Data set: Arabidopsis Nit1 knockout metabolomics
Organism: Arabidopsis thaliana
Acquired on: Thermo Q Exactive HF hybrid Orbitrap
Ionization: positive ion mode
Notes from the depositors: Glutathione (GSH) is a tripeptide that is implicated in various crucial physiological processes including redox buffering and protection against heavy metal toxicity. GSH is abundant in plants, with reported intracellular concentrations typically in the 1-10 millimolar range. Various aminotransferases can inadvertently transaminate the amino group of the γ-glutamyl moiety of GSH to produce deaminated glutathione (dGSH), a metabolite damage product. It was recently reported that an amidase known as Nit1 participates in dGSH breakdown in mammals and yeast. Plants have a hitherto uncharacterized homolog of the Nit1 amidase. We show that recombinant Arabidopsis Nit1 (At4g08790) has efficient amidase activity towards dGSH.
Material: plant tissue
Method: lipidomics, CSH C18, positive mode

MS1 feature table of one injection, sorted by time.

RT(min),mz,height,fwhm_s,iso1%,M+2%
4.58,756.1877,1.7e6,3,-,-
4.59,573.4886,3.3e6,4,49,-
4.59,233.4048,1.1e6,3,-,-
4.60,233.1536,2.4e6,3,-,-
4.60,233.1608,1.4e6,3,-,-
4.60,233.4112,7.8e5,3,-,-
4.61,941.5261,5.0e5,3,-,-
4.64,891.5637,1.9e6,3,73,-
4.64,786.5301,1.8e6,3,56,-
4.64,750.5635,1.7e6,2,-,-
4.64,159.0113,9.3e5,3,-,-
4.64,570.5104,2.6e6,3,33,-
4.64,618.5176,1.7e6,2,-,-
4.64,689.4965,4.3e5,2,-,-
4.65,826.5972,1.0e6,2,-,-
4.65,338.2778,7.9e5,3,-,-
4.65,339.2900,6.7e5,4,-,-
4.65,413.8020,3.2e5,3,-,-
4.66,198.6409,2.9e6,3,-,-
4.66,198.6468,1.7e6,3,-,-
4.66,198.8918,1.5e6,3,-,-
4.66,777.5522,1.5e6,2,-,-
4.66,198.8976,9.0e5,3,-,-
4.67,597.4882,2.6e6,3,49,-
4.67,337.2740,2.5e6,4,-,-
4.67,964.6057,1.2e6,5,-,-
4.67,951.5849,6.7e5,6,-,-
4.67,864.6565,5.8e5,2,-,-
4.67,137.3696,5.0e5,2,-,-
4.68,743.4850,8.8e5,3,-,-
4.68,815.5081,7.2e5,3,-,-
4.68,602.4788,4.3e5,2,-,-
4.68,186.1356,3.8e5,3,-,-
4.68,324.2172,1.4e6,4,-,-
4.68,821.5892,1.3e6,4,-,-
4.68,179.1433,3.4e5,3,-,-
4.69,187.0577,5.0e5,3,-,-
4.69,179.1388,4.1e5,3,-,-
4.70,919.5592,2.5e6,3,-,-
4.70,963.6039,2.3e6,5,-,-
4.70,718.5389,2.2e6,3,51,-
4.70,790.5604,1.7e6,3,56,-
4.70,601.5196,1.6e6,3,45,-
4.70,773.5327,7.4e5,2,-,-
4.70,436.3423,5.5e5,1,-,-
4.70,921.5672,4.8e5,2,-,-
4.70,301.1414,4.8e5,2,-,-
4.70,952.5897,3.3e5,4,-,-
4.70,698.4999,3.8e6,3,48,-
4.70,778.5397,3.9e5,2,-,-
4.71,874.6407,1.0e6,2,57,-
4.72,736.4904,2.1e6,4,50,-
4.72,178.6287,3.5e6,3,-,-
4.72,573.4877,3.2e6,3,38,-
4.72,178.8743,2.2e6,3,-,-
4.72,178.8793,1.4e6,3,-,-
4.72,202.1428,9.6e5,4,-,-
4.72,769.5585,7.6e5,5,-,-
4.72,801.6120,6.7e5,2,-,-
4.72,714.8517,5.8e5,3,-,-
4.72,179.1252,5.4e5,3,-,-
4.72,202.1487,5.1e5,3,-,-
4.72,202.3939,4.2e5,3,-,-
4.72,179.1298,3.2e5,3,-,-
4.74,967.5794,5.8e5,3,-,-
4.74,599.5029,2.2e6,3,32,-
4.74,304.2113,7.5e5,2,-,-
4.74,886.6176,6.0e5,3,-,-
4.74,740.8894,4.2e5,2,-,-
4.75,185.1274,4.0e6,3,13,-
4.75,185.1328,2.4e6,3,-,-
4.75,185.3782,1.9e6,3,-,-
4.75,185.3835,1.1e6,3,-,-
4.76,577.5188,4.1e6,4,34,8
4.76,754.5387,2.7e6,4,48,-
4.76,837.5494,1.4e6,3,53,-
4.76,706.5355,8.3e5,3,-,-
4.76,860.6037,7.9e5,2,-,-
4.76,643.5281,5.5e5,4,-,-
4.76,376.3428,4.2e5,2,-,-
4.77,854.5756,2.5e6,3,47,20
4.77,160.0230,5.6e5,7,-,-
4.77,886.5565,5.6e5,4,-,-
4.77,907.5590,4.8e5,3,81,-
4.77,759.5631,4.2e5,3,-,-
4.77,989.6180,1.7e6,2,53,21
4.78,704.5233,3.8e6,3,39,-
4.78,784.5464,3.6e6,3,51,14
4.78,392.7783,3.4e6,3,46,-
4.78,641.5146,2.4e6,3,48,-
4.78,799.5340,7.1e5,5,54,-
4.78,847.6051,3.5e5,1,-,-
4.79,150.0269,2.3e6,18,-,-
4.79,395.3677,7.7e5,3,-,-
4.79,841.5227,6.1e5,2,-,-
4.79,369.3524,5.5e5,3,-,-
4.79,425.8019,4.5e5,4,-,-
4.79,778.5634,4.5e5,2,-,-
4.79,589.5202,4.1e5,3,56,-
4.79,308.2077,4.0e5,11,-,-
